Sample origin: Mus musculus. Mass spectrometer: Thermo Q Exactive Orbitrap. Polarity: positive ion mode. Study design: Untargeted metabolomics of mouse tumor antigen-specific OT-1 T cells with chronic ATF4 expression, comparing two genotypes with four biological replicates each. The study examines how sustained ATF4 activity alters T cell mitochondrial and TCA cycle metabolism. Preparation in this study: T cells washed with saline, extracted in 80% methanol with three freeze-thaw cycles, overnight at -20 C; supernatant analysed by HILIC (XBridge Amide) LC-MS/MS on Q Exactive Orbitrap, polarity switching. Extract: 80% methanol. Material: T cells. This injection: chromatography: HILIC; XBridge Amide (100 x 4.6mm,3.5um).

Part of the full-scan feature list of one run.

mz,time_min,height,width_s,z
135.0802,13.13,2.6e4,346,-
74.0964,13.16,5.4e5,27,-
550.9217,13.16,1.9e5,22,-
241.0492,13.16,1.4e5,60,-
572.9023,13.16,9.1e4,22,-
200.0227,13.16,8.4e4,112,-
162.0758,13.16,6.5e4,411,-
118.0817,13.16,5.4e4,29,-
189.1788,13.16,3.1e4,81,-
193.1335,13.16,2.5e4,51,-
197.0918,13.16,2.1e4,17,-
110.0964,13.16,2.0e4,10,-
529.9439,13.19,5.1e4,24,-
487.9948,13.19,2.3e4,20,-
146.1288,13.22,2.4e4,135,-
208.0748,13.22,1.9e4,50,-
466.0128,13.25,5.9e4,32,-
202.8858,13.25,1.8e4,21,-
444.0308,13.27,2.2e5,24,1
181.1081,13.27,2.3e4,450,-
66.0339,13.27,2.3e4,19,-
105.0460,13.27,2.1e4,14,-
118.0818,13.30,6.3e4,93,-
94.0525,13.30,3.9e4,98,-
146.1718,13.30,3.1e4,20,-
342.1804,13.30,2.4e4,197,-
626.9131,13.30,2.0e4,19,-
177.1021,13.30,2.0e4,26,-
566.8949,13.33,7.5e4,26,-
477.0618,13.33,3.6e4,10,-
648.8958,13.33,3.3e4,24,-
212.1391,13.33,2.9e4,21,-
201.1231,13.33,2.4e4,145,-
75.0634,13.33,2.3e4,46,-
148.0603,13.33,2.2e4,72,-
484.9748,13.36,5.6e5,21,1
528.9396,13.36,4.2e5,26,-
522.9313,13.36,1.7e5,24,1
544.9135,13.36,1.1e5,31,-
564.9971,13.36,9.3e4,24,1
